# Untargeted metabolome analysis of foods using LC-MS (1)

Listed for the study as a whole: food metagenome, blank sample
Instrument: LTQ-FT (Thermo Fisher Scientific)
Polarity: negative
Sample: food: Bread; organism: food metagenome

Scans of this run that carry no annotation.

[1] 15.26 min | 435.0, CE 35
[
(129.0 0.324)
(147.1 0.335)
(217.4 0.168)
(236.9 0.338)
(248.0 0.235)
(255.1 0.331)
(283.0 0.604)
(315.2 0.222)
(323.2 0.490)
(343.5 0.515)
(344.2 0.276)
(344.9 0.417)
(367.1 0.546)
(379.1 0.240)
(389.0 0.630)
(391.7 0.184)
(398.7 1.000)
(416.8 0.365)
]

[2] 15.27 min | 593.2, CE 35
[
(251.0 0.034)
(280.7 0.022)
(340.9 0.146)
(383.2 0.034)
(425.0 0.081)
(442.9 0.064)
(473.0 0.025)
(503.2 1.000)
(554.9 0.022)
(557.2 0.031)
]

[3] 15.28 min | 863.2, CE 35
[
(341.1 0.053)
(383.2 0.039)
(443.1 0.025)
(485.2 0.037)
(503.0 0.123)
(545.2 0.049)
(587.1 0.096)
(605.2 0.074)
(665.0 0.452)
(707.3 0.158)
(749.1 0.148)
(766.6 0.030)
(818.2 0.024)
(827.2 1.000)
]

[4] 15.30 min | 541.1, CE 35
[
(161.0 0.117)
(178.9 0.108)
(221.2 0.039)
(340.5 0.027)
(341.1 0.156)
(342.1 0.021)
(379.2 0.080)
(383.2 0.130)
(425.1 0.123)
(426.0 0.027)
(442.9 0.061)
(444.1 0.031)
(494.8 0.024)
(503.2 1.000)
(504.2 0.410)
(505.2 0.182)
]

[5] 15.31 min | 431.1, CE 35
[
(161.1 0.627)
(179.0 0.323)
(262.7 0.037)
(280.8 0.154)
(311.1 0.063)
(319.1 0.022)
(323.1 0.030)
(339.9 0.030)
(341.0 1.000)
(341.6 0.026)
(365.2 0.034)
(370.6 0.073)
(371.2 0.059)
(372.8 0.029)
(385.0 0.162)
(413.3 0.053)
]

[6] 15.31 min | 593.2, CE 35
[
(251.1 0.083)
(280.9 0.025)
(340.5 0.031)
(341.1 0.134)
(383.1 0.030)
(425.0 0.123)
(443.0 0.054)
(472.9 0.023)
(503.3 1.000)
(557.0 0.088)
]

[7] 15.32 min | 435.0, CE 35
[
(138.9 0.327)
(224.9 0.248)
(272.2 0.280)
(281.2 0.177)
(305.1 0.389)
(307.9 0.359)
(317.1 0.248)
(322.0 0.235)
(323.0 0.191)
(335.2 0.290)
(345.1 0.458)
(348.1 0.243)
(366.2 0.503)
(366.9 1.000)
(388.4 0.369)
(389.1 0.479)
(397.2 0.298)
(399.3 0.298)
]

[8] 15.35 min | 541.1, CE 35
[
(161.0 0.087)
(162.0 0.025)
(178.9 0.062)
(221.0 0.056)
(262.9 0.024)
(280.9 0.060)
(323.2 0.024)
(341.0 0.100)
(378.0 0.020)
(379.1 0.067)
(383.2 0.084)
(425.0 0.167)
(443.0 0.075)
(444.1 0.037)
(494.9 0.036)
(503.2 1.000)
(504.3 0.327)
(505.3 0.183)
]

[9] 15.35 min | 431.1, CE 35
[
(143.0 0.037)
(161.0 0.706)
(178.9 0.266)
(221.1 0.059)
(251.2 0.032)
(262.9 0.069)
(280.9 0.183)
(297.1 0.024)
(311.1 0.089)
(318.9 0.058)
(323.1 0.062)
(341.0 1.000)
(371.1 0.100)
(384.8 0.088)
(393.0 0.047)
(395.0 0.027)
(413.0 0.030)
]

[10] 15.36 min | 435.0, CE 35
[
(172.2 0.170)
(236.8 0.440)
(282.3 0.449)
(291.1 0.245)
(300.9 0.183)
(303.1 0.233)
(305.2 0.262)
(307.1 0.217)
(323.1 0.401)
(335.0 0.154)
(343.0 0.208)
(345.1 0.641)
(362.9 0.306)
(367.1 0.842)
(375.0 0.245)
(388.8 0.513)
(399.0 1.000)
(416.4 0.807)
]

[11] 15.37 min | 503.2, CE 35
[
(142.8 0.097)
(160.9 0.452)
(178.9 0.522)
(220.9 0.757)
(276.8 0.112)
(281.1 0.122)
(305.4 0.108)
(311.0 0.102)
(323.3 0.642)
(341.0 0.687)
(368.8 0.203)
(371.1 0.146)
(377.3 0.099)
(391.0 0.134)
(396.8 0.591)
(413.2 0.130)
(457.0 1.000)
(467.2 0.164)
]

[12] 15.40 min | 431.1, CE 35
[
(143.0 0.022)
(148.8 0.026)
(161.0 0.792)
(179.1 0.359)
(220.9 0.040)
(262.7 0.030)
(281.0 0.199)
(304.9 0.070)
(311.1 0.072)
(323.0 0.047)
(333.0 0.027)
(341.0 1.000)
(371.0 0.078)
(372.9 0.035)
(385.2 0.038)
(393.1 0.020)
(395.0 0.037)
(413.0 0.057)
]

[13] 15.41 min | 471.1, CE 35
[
(142.9 0.037)
(161.0 1.000)
(179.1 0.327)
(221.1 0.092)
(245.0 0.041)
(262.8 0.196)
(281.0 0.162)
(290.9 0.109)
(305.1 0.065)
(341.0 0.408)
(343.3 0.049)
(352.9 0.046)
(381.1 0.112)
(402.8 0.044)
(412.7 0.041)
(424.9 0.156)
(433.1 0.078)
(435.1 0.114)
]

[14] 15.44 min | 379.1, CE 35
[
(143.0 0.080)
(160.9 1.000)
(161.9 0.089)
(163.0 0.039)
(179.0 0.330)
(180.0 0.059)
(217.1 0.028)
(221.1 0.062)
(262.9 0.141)
(279.8 0.028)
(280.9 0.192)
(281.9 0.052)
(311.1 0.025)
(323.2 0.038)
(341.2 0.348)
(342.2 0.126)
(343.1 0.100)
(361.0 0.025)
]

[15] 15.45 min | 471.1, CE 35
[
(142.9 0.132)
(161.1 1.000)
(178.9 0.638)
(221.1 0.164)
(245.3 0.067)
(280.9 0.175)
(292.9 0.128)
(305.2 0.041)
(322.5 0.059)
(341.0 0.536)
(351.4 0.063)
(387.0 0.132)
(403.0 0.101)
(407.1 0.052)
(425.0 0.265)
(433.1 0.052)
(434.7 0.061)
(453.0 0.057)
]

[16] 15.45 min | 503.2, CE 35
[
(161.0 0.518)
(178.9 1.000)
(215.1 0.117)
(221.0 0.438)
(250.6 0.114)
(263.1 0.126)
(276.8 0.255)
(280.9 0.135)
(323.0 0.470)
(337.1 0.564)
(341.0 0.267)
(396.7 0.315)
(406.1 0.143)
(425.4 0.102)
(443.1 0.150)
(456.8 0.803)
(465.2 0.199)
(467.1 0.652)
]

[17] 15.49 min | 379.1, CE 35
[
(112.9 0.034)
(143.0 0.068)
(161.0 1.000)
(162.1 0.101)
(178.9 0.482)
(180.0 0.029)
(217.0 0.027)
(221.2 0.044)
(226.9 0.027)
(262.9 0.109)
(280.9 0.177)
(281.9 0.028)
(323.0 0.024)
(332.9 0.027)
(341.1 0.405)
(342.2 0.124)
(343.2 0.061)
(361.2 0.026)
]

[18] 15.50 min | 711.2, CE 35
[
(280.5 0.038)
(339.0 0.087)
(368.8 0.239)
(485.1 0.067)
(498.9 0.300)
(502.9 0.099)
(530.5 0.068)
(564.9 0.046)
(575.0 0.102)
(580.6 0.039)
(605.2 0.048)
(607.0 0.073)
(621.3 0.151)
(643.1 0.075)
(650.8 0.075)
(665.0 1.000)
(666.0 0.037)
(674.8 0.061)
]

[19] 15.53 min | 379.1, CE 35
[
(143.0 0.074)
(161.0 1.000)
(162.0 0.123)
(178.9 0.551)
(180.1 0.057)
(180.9 0.026)
(221.1 0.081)
(227.1 0.028)
(262.9 0.110)
(263.9 0.027)
(280.9 0.392)
(281.9 0.037)
(321.3 0.029)
(332.9 0.030)
(341.0 0.352)
(342.1 0.159)
(343.1 0.100)
(361.0 0.034)
]

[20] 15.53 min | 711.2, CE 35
[
(269.2 0.022)
(369.1 0.191)
(501.5 0.023)
(516.7 0.032)
(541.4 0.076)
(605.2 0.045)
(620.6 0.073)
(643.2 0.066)
(665.1 1.000)
(665.8 0.027)
(674.5 0.032)
(675.2 0.046)
(693.3 0.165)
]

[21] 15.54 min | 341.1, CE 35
[
(113.0 0.268)
(118.9 0.379)
(143.0 0.122)
(161.0 0.749)
(179.0 1.000)
(185.1 0.105)
(189.1 0.319)
(225.1 0.156)
(228.8 0.149)
(240.8 0.107)
(242.8 0.072)
(252.9 0.075)
(273.0 0.460)
(281.2 0.217)
(283.1 0.180)
(295.0 0.219)
(305.1 0.286)
(323.2 0.268)
]

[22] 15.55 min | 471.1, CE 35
[
(161.0 1.000)
(178.9 0.312)
(221.2 0.083)
(262.9 0.107)
(280.9 0.201)
(291.0 0.070)
(305.2 0.035)
(340.6 0.046)
(341.2 0.392)
(381.0 0.042)
(386.9 0.191)
(403.6 0.083)
(411.4 0.035)
(413.2 0.076)
(424.9 0.169)
(432.9 0.035)
(441.1 0.039)
(450.9 0.089)
]

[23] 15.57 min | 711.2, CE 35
[
(323.1 0.036)
(369.0 0.146)
(459.2 0.043)
(502.8 0.161)
(541.3 0.027)
(572.3 0.080)
(581.1 0.143)
(587.1 0.072)
(618.6 0.031)
(621.1 0.222)
(623.3 0.073)
(651.6 0.049)
(665.1 1.000)
(675.0 0.101)
]

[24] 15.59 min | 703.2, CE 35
[
(340.9 0.492)
(342.2 0.109)
(383.2 0.227)
(384.1 0.108)
(426.1 0.103)
(443.0 0.148)
(444.1 0.113)
(502.9 0.246)
(503.9 0.102)
(545.2 0.546)
(546.4 0.140)
(587.0 0.410)
(588.1 0.172)
(589.0 0.090)
(605.0 0.321)
(665.2 1.000)
(666.2 0.470)
(667.4 0.326)
]

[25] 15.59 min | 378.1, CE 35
[
(143.1 0.148)
(143.9 0.102)
(161.1 0.924)
(162.0 1.000)
(179.0 0.561)
(180.0 0.337)
(215.1 0.058)
(220.9 0.071)
(222.1 0.073)
(227.0 0.078)
(263.9 0.155)
(278.1 0.079)
(281.8 0.392)
(324.4 0.100)
(331.9 0.080)
(334.0 0.117)
(341.2 0.402)
(342.2 0.771)
]

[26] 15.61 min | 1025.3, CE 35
[
(383.3 0.052)
(425.0 0.039)
(485.1 0.030)
(503.0 0.125)
(587.4 0.024)
(665.1 0.180)
(707.4 0.052)
(748.2 0.033)
(809.3 0.033)
(827.1 0.333)
(869.4 0.100)
(891.7 0.041)
(911.0 0.130)
(988.7 0.105)
(989.3 1.000)
]

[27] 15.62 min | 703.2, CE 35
[
(280.7 0.195)
(341.0 0.419)
(341.9 0.216)
(361.0 0.089)
(383.2 0.417)
(424.9 0.233)
(443.0 0.304)
(444.0 0.177)
(502.9 0.316)
(545.3 0.950)
(546.3 0.293)
(587.1 0.534)
(588.1 0.229)
(589.2 0.120)
(605.0 0.076)
(665.2 1.000)
(666.2 0.813)
(667.3 0.384)
]

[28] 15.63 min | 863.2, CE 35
[
(340.6 0.034)
(442.8 0.039)
(502.8 0.139)
(545.3 0.037)
(587.2 0.050)
(605.0 0.037)
(665.1 0.318)
(707.3 0.076)
(749.1 0.142)
(827.1 1.000)
(827.8 0.038)
]

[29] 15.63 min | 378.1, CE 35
[
(132.0 0.030)
(134.0 0.023)
(142.9 0.054)
(160.9 1.000)
(162.0 0.437)
(179.1 0.473)
(180.0 0.215)
(221.1 0.036)
(222.1 0.098)
(263.1 0.048)
(264.0 0.090)
(280.8 0.124)
(281.8 0.190)
(282.4 0.027)
(288.0 0.052)
(324.3 0.069)
(341.0 0.121)
(342.1 0.480)
]

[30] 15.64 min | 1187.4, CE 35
[
(503.0 0.021)
(605.1 0.046)
(665.2 0.026)
(827.2 0.057)
(911.4 0.022)
(989.1 0.130)
(1151.4 1.000)
]

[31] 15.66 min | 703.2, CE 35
[
(340.9 0.248)
(342.1 0.145)
(383.3 0.112)
(425.0 0.155)
(442.9 0.175)
(444.0 0.064)
(502.9 0.150)
(504.0 0.063)
(545.3 0.319)
(546.1 0.115)
(587.1 0.448)
(588.2 0.141)
(605.0 0.064)
(606.1 0.063)
(665.2 1.000)
(666.2 0.505)
(667.3 0.188)
(683.1 0.062)
]

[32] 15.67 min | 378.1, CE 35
[
(114.1 0.051)
(119.0 0.049)
(143.0 0.073)
(144.0 0.055)
(161.0 1.000)
(162.0 0.586)
(178.9 0.513)
(180.0 0.256)
(221.1 0.079)
(222.1 0.088)
(262.9 0.048)
(263.9 0.055)
(281.0 0.215)
(281.9 0.237)
(323.9 0.059)
(341.2 0.239)
(342.2 0.653)
(360.1 0.046)
]

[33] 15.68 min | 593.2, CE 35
[
(251.1 0.041)
(280.9 0.050)
(341.0 0.325)
(413.0 0.022)
(425.0 0.042)
(442.3 0.025)
(443.0 0.085)
(473.1 0.089)
(503.1 1.000)
(504.7 0.025)
(535.2 0.021)
(546.8 0.023)
(556.0 0.026)
(557.2 0.045)
]

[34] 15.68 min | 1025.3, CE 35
[
(340.9 0.051)
(485.1 0.045)
(503.1 0.034)
(586.6 0.039)
(665.1 0.286)
(707.3 0.021)
(749.1 0.117)
(767.3 0.069)
(827.1 0.232)
(869.3 0.069)
(911.1 0.082)
(988.8 0.157)
(989.4 1.000)
(1007.1 0.025)
]

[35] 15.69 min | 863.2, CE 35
[
(323.2 0.028)
(341.0 0.071)
(383.4 0.040)
(425.1 0.027)
(443.0 0.046)
(502.5 0.052)
(503.2 0.047)
(545.3 0.048)
(587.1 0.077)
(604.9 0.025)
(664.5 0.049)
(665.1 0.275)
(707.2 0.089)
(749.3 0.048)
(827.2 1.000)
]

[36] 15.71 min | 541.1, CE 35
[
(161.0 0.148)
(178.9 0.094)
(221.1 0.031)
(262.4 0.029)
(280.9 0.092)
(341.0 0.181)
(342.4 0.041)
(379.2 0.035)
(383.3 0.141)
(425.1 0.261)
(426.1 0.048)
(427.1 0.053)
(443.0 0.088)
(444.2 0.026)
(503.2 1.000)
(504.2 0.266)
(505.3 0.146)
]

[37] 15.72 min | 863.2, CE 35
[
(341.0 0.031)
(383.3 0.040)
(442.9 0.057)
(485.2 0.038)
(502.5 0.049)
(503.1 0.133)
(545.1 0.045)
(587.1 0.055)
(605.0 0.074)
(665.1 0.378)
(707.3 0.089)
(749.1 0.080)
(767.2 0.032)
(827.1 1.000)
]

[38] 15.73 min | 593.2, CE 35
[
(179.0 0.040)
(221.0 0.031)
(251.1 0.049)
(281.0 0.034)
(341.0 0.235)
(379.1 0.034)
(383.1 0.084)
(425.1 0.062)
(442.0 0.025)
(443.1 0.128)
(503.2 1.000)
(533.1 0.055)
(547.2 0.040)
(557.1 0.050)
(575.2 0.036)
]

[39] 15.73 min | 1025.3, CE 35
[
(323.2 0.039)
(382.8 0.067)
(485.1 0.027)
(557.3 0.028)
(660.8 0.041)
(665.1 0.277)
(707.4 0.063)
(827.0 0.424)
(869.4 0.079)
(911.1 0.059)
(989.3 1.000)
]

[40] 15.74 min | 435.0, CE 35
[
(147.0 0.345)
(203.2 0.427)
(250.9 0.288)
(255.1 0.690)
(279.0 0.306)
(287.3 0.277)
(303.1 0.371)
(306.6 0.295)
(309.1 0.472)
(313.2 0.323)
(319.3 0.521)
(321.0 0.473)
(343.0 0.515)
(345.0 0.452)
(367.0 0.392)
(378.0 1.000)
(389.0 0.408)
(417.6 0.263)
]

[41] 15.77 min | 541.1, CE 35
[
(161.1 0.187)
(178.9 0.073)
(198.9 0.024)
(221.0 0.023)
(263.0 0.029)
(280.8 0.067)
(341.0 0.203)
(341.9 0.044)
(379.4 0.069)
(383.2 0.151)
(425.0 0.183)
(426.0 0.032)
(427.1 0.022)
(442.9 0.076)
(503.2 1.000)
(504.4 0.277)
(505.2 0.129)
]

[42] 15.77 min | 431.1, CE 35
[
(143.0 0.052)
(161.0 0.836)
(179.0 0.407)
(208.9 0.027)
(221.1 0.071)
(251.1 0.072)
(262.8 0.070)
(281.0 0.249)
(311.1 0.176)
(325.3 0.022)
(341.1 1.000)
(371.0 0.105)
(385.1 0.075)
(411.1 0.023)
(413.1 0.029)
]

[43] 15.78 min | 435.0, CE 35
[
(160.8 0.217)
(224.8 0.553)
(241.2 0.217)
(278.8 0.199)
(282.2 0.531)
(298.9 0.203)
(321.4 0.446)
(336.8 0.227)
(343.5 0.413)
(347.1 0.678)
(365.1 0.652)
(367.1 1.000)
(380.7 0.310)
(389.1 0.269)
(390.9 0.471)
(397.0 0.292)
(399.0 0.828)
(434.9 0.773)
]

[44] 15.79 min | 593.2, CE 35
[
(250.9 0.021)
(281.0 0.026)
(310.9 0.025)
(323.1 0.024)
(340.9 0.305)
(377.1 0.033)
(383.1 0.059)
(395.1 0.033)
(425.0 0.100)
(431.0 0.024)
(442.6 0.134)
(473.1 0.068)
(503.2 1.000)
(533.2 0.056)
(547.2 0.028)
(549.9 0.022)
(554.6 0.021)
(557.0 0.058)
]

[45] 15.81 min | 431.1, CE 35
[
(142.9 0.055)
(161.0 0.992)
(179.0 0.438)
(221.2 0.044)
(250.9 0.032)
(262.9 0.028)
(280.9 0.224)
(305.3 0.026)
(311.0 0.202)
(319.0 0.029)
(322.7 0.025)
(341.0 1.000)
(362.9 0.035)
(371.1 0.100)
(384.6 0.087)
(385.3 0.033)
(413.0 0.068)
(413.6 0.023)
]

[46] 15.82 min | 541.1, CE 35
[
(161.0 0.121)
(179.0 0.063)
(221.1 0.069)
(263.1 0.026)
(281.0 0.021)
(341.0 0.213)
(342.0 0.026)
(379.1 0.125)
(383.3 0.121)
(384.2 0.027)
(425.0 0.211)
(426.0 0.027)
(442.9 0.066)
(444.1 0.038)
(495.0 0.042)
(503.2 1.000)
(504.3 0.313)
(505.3 0.168)
]

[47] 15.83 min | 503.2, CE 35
[
(161.1 0.171)
(178.8 0.410)
(221.0 0.287)
(233.2 0.150)
(276.8 0.192)
(280.8 0.146)
(323.1 1.000)
(337.2 0.218)
(341.2 0.879)
(376.8 0.283)
(383.2 0.282)
(396.4 0.412)
(407.2 0.133)
(434.8 0.237)
(436.2 0.136)
(443.0 0.287)
(456.8 0.468)
(466.9 0.394)
]

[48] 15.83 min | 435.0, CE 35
[
(147.0 0.225)
(223.2 0.388)
(237.2 0.320)
(254.0 0.412)
(283.0 0.406)
(298.7 0.275)
(323.2 0.613)
(335.1 0.300)
(345.0 0.755)
(352.2 0.279)
(360.8 0.446)
(367.1 0.624)
(389.0 0.207)
(390.9 0.366)
(397.0 0.364)
(399.0 1.000)
(403.5 0.225)
(417.1 0.209)
]

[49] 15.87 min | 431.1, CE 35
[
(149.0 0.024)
(160.9 0.740)
(179.0 0.331)
(221.1 0.068)
(251.2 0.040)
(262.7 0.064)
(280.4 0.035)
(281.1 0.151)
(305.2 0.071)
(311.1 0.173)
(323.0 0.022)
(341.1 1.000)
(371.0 0.197)
(385.2 0.105)
(391.1 0.026)
(413.0 0.038)
]

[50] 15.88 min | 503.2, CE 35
[
(159.2 0.143)
(161.0 0.538)
(179.0 0.979)
(221.0 0.518)
(233.2 0.122)
(250.8 0.164)
(269.0 0.384)
(323.1 0.921)
(337.1 0.160)
(341.1 0.798)
(383.2 0.107)
(396.3 0.189)
(397.0 0.190)
(412.9 0.127)
(428.7 0.127)
(443.4 0.139)
(456.7 1.000)
(484.8 0.078)
]

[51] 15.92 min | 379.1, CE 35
[
(130.9 0.026)
(143.1 0.043)
(161.0 1.000)
(162.0 0.127)
(163.0 0.023)
(178.9 0.507)
(180.0 0.054)
(181.0 0.029)
(221.0 0.091)
(262.9 0.122)
(280.9 0.292)
(282.0 0.093)
(321.1 0.047)
(323.1 0.042)
(341.1 0.522)
(342.1 0.083)
(343.2 0.074)
]

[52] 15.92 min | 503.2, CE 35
[
(161.0 0.163)
(179.0 1.000)
(213.0 0.074)
(221.1 0.490)
(251.0 0.072)
(276.8 0.094)
(305.3 0.070)
(323.2 0.557)
(337.0 0.109)
(341.0 0.551)
(383.3 0.162)
(396.7 0.133)
(413.3 0.086)
(415.9 0.113)
(425.1 0.145)
(443.0 0.261)
(456.9 0.524)
(467.0 0.092)
]

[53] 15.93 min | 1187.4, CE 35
[
(502.9 0.051)
(545.1 0.094)
(826.9 0.173)
(989.3 0.041)
(1151.3 1.000)
]

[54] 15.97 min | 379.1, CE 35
[
(113.0 0.039)
(143.0 0.054)
(161.0 1.000)
(162.1 0.200)
(179.0 0.471)
(180.1 0.062)
(181.0 0.026)
(217.1 0.045)
(221.1 0.097)
(262.9 0.167)
(280.9 0.267)
(281.8 0.079)
(283.0 0.036)
(321.0 0.030)
(323.2 0.028)
(341.0 0.535)
(342.0 0.198)
(343.1 0.117)
]

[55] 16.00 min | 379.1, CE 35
[
(113.1 0.045)
(119.0 0.028)
(143.2 0.048)
(161.0 1.000)
(162.1 0.104)
(163.0 0.026)
(179.0 0.420)
(180.0 0.029)
(221.0 0.112)
(262.9 0.120)
(280.8 0.281)
(282.0 0.050)
(311.0 0.027)
(321.0 0.030)
(323.2 0.055)
(341.0 0.468)
(342.0 0.118)
(343.2 0.148)
]

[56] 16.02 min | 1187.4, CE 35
[
(485.2 0.025)
(545.3 0.087)
(586.3 0.081)
(605.4 0.040)
(664.8 0.119)
(707.2 0.030)
(767.1 0.069)
(827.2 0.099)
(869.4 0.048)
(911.0 0.071)
(989.5 0.059)
(1031.6 0.128)
(1091.3 0.036)
(1151.2 1.000)
(1167.1 0.032)
]

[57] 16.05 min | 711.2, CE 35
[
(267.1 0.028)
(442.7 0.037)
(501.0 0.030)
(502.9 0.135)
(545.3 0.077)
(615.4 0.034)
(655.1 0.021)
(665.3 1.000)
(674.4 0.021)
(690.4 0.024)
]

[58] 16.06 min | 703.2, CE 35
[
(280.9 0.059)
(340.9 0.154)
(361.0 0.075)
(383.2 0.137)
(425.0 0.165)
(442.9 0.147)
(444.1 0.066)
(502.6 0.087)
(503.4 0.155)
(545.2 0.398)
(546.4 0.098)
(547.3 0.148)
(587.2 0.260)
(588.0 0.087)
(605.0 0.125)
(665.2 1.000)
(666.2 0.324)
(667.4 0.215)
]

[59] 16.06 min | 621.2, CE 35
[
(279.1 0.672)
(308.1 0.081)
(340.1 0.074)
(341.0 0.310)
(383.2 0.164)
(425.0 0.349)
(440.8 0.068)
(442.9 0.082)
(492.2 0.076)
(503.1 1.000)
(505.5 0.274)
(506.3 0.145)
(572.9 0.093)
(574.0 0.077)
(574.7 0.268)
(576.3 0.111)
(584.6 0.119)
(603.1 0.130)
]

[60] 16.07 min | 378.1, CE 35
[
(144.0 0.048)
(161.0 0.561)
(162.1 0.745)
(179.0 0.379)
(180.0 0.390)
(221.0 0.149)
(222.0 0.083)
(263.3 0.058)
(264.1 0.199)
(277.0 0.041)
(281.0 0.096)
(281.9 0.281)
(310.1 0.137)
(317.9 0.082)
(323.4 0.049)
(340.0 0.042)
(341.1 0.139)
(342.1 1.000)
]

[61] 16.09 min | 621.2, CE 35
[
(262.7 0.105)
(279.0 1.000)
(281.0 0.204)
(310.8 0.165)
(340.9 0.886)
(383.3 0.158)
(425.0 0.249)
(442.8 0.382)
(485.2 0.152)
(502.5 0.268)
(503.2 0.878)
(520.8 0.109)
(547.3 0.187)
(574.9 0.176)
(576.8 0.617)
(583.1 0.102)
(585.2 0.113)
(602.6 0.320)
]

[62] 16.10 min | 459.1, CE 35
[
(279.5 0.131)
(313.2 0.063)
(323.2 0.093)
(329.1 0.213)
(333.1 0.364)
(341.3 1.000)
(358.9 0.229)
(369.4 0.129)
(385.0 0.155)
(398.8 0.073)
(412.1 0.120)
(413.1 0.259)
(414.0 0.074)
(423.1 0.678)
(441.1 0.321)
(442.0 0.114)
]

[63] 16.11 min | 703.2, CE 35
[
(221.0 0.050)
(340.9 0.261)
(342.0 0.063)
(383.1 0.092)
(424.9 0.149)
(426.1 0.049)
(442.9 0.108)
(503.0 0.311)
(504.0 0.143)
(545.3 0.382)
(546.2 0.108)
(587.1 0.241)
(588.2 0.096)
(604.9 0.053)
(606.0 0.079)
(665.2 1.000)
(666.3 0.458)
(667.2 0.227)
]

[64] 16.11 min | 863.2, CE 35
[
(341.1 0.046)
(425.2 0.032)
(442.8 0.026)
(502.8 0.077)
(545.2 0.080)
(605.1 0.036)
(665.1 0.288)
(701.3 0.039)
(707.1 0.234)
(749.1 0.078)
(827.1 1.000)
]

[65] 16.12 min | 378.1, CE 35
[
(115.0 0.039)
(120.2 0.032)
(143.0 0.055)
(144.0 0.065)
(160.9 1.000)
(161.9 0.643)
(179.0 0.309)
(180.0 0.214)
(215.9 0.034)
(222.1 0.039)
(251.9 0.031)
(264.0 0.077)
(272.1 0.030)
(281.6 0.410)
(332.0 0.052)
(341.0 0.139)
(342.0 0.604)
(360.1 0.047)
]

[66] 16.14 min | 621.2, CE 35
[
(221.0 0.127)
(235.1 0.035)
(279.1 0.825)
(280.4 0.036)
(341.0 0.647)
(383.3 0.245)
(424.9 0.340)
(443.1 0.174)
(503.1 1.000)
(504.7 0.135)
(523.3 0.053)
(529.4 0.040)
(533.1 0.096)
(544.9 0.034)
(553.3 0.051)
(575.4 0.054)
(576.3 0.142)
(585.3 0.095)
]

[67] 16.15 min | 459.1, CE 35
[
(161.3 0.210)
(279.2 0.146)
(281.3 0.217)
(296.3 0.110)
(298.9 0.490)
(325.4 0.108)
(327.1 0.336)
(341.2 0.313)
(348.9 0.257)
(361.0 0.182)
(369.5 0.196)
(374.6 0.127)
(401.3 0.503)
(412.9 1.000)
(421.3 0.190)
(423.0 0.225)
(439.1 0.182)
(441.0 0.944)
]

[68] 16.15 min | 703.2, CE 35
[
(341.0 0.178)
(361.1 0.102)
(383.2 0.160)
(384.0 0.094)
(425.0 0.324)
(426.2 0.082)
(443.0 0.219)
(443.9 0.106)
(503.0 0.383)
(503.9 0.153)
(545.2 0.469)
(546.2 0.144)
(547.3 0.107)
(587.2 0.492)
(605.0 0.128)
(665.2 1.000)
(666.3 0.707)
(667.2 0.470)
]

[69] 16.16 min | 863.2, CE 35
[
(341.1 0.043)
(443.0 0.101)
(502.9 0.083)
(545.3 0.048)
(587.1 0.035)
(665.1 0.229)
(701.0 0.026)
(707.3 0.130)
(749.2 0.052)
(767.2 0.026)
(827.2 1.000)
]

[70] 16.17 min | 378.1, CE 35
[
(112.9 0.050)
(143.7 0.043)
(161.0 1.000)
(161.9 0.584)
(178.9 0.264)
(180.0 0.191)
(197.0 0.058)
(222.0 0.059)
(263.0 0.039)
(264.0 0.047)
(281.0 0.086)
(282.0 0.212)
(309.7 0.062)
(312.2 0.057)
(323.8 0.056)
(341.1 0.233)
(342.1 0.561)
(350.4 0.043)
]

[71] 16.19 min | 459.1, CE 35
[
(151.1 0.446)
(247.2 0.412)
(279.0 0.295)
(296.8 0.900)
(310.2 0.343)
(339.0 0.473)
(340.8 1.000)
(357.1 0.264)
(359.3 0.808)
(367.1 0.825)
(368.2 0.527)
(413.1 0.838)
(415.2 0.356)
(421.1 0.402)
(423.0 0.490)
(428.1 0.671)
(439.4 0.264)
(440.8 0.395)
]

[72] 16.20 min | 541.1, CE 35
[
(161.0 0.232)
(179.1 0.075)
(199.0 0.116)
(280.8 0.077)
(340.6 0.078)
(341.3 0.149)
(361.1 0.065)
(379.0 0.124)
(383.2 0.229)
(425.0 0.250)
(426.0 0.054)
(427.0 0.040)
(442.9 0.102)
(481.1 0.067)
(483.3 0.039)
(503.2 1.000)
(504.2 0.316)
(505.2 0.207)
]

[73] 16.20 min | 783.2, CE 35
[
(280.9 0.052)
(323.1 0.042)
(340.5 0.059)
(341.1 0.141)
(383.4 0.047)
(425.0 0.126)
(441.0 0.058)
(442.8 0.064)
(503.0 0.363)
(545.1 0.228)
(587.1 0.245)
(605.0 0.110)
(647.4 0.028)
(665.2 1.000)
(691.9 0.034)
(723.0 0.024)
(746.7 0.036)
]

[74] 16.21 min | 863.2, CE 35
[
(341.1 0.060)
(383.3 0.030)
(425.0 0.047)
(442.9 0.043)
(502.8 0.065)
(521.0 0.042)
(545.2 0.089)
(586.9 0.055)
(605.1 0.054)
(665.0 0.321)
(707.2 0.154)
(743.2 0.026)
(749.2 0.081)
(767.0 0.037)
(805.1 0.025)
(826.7 0.080)
(827.3 1.000)
(844.5 0.023)
]
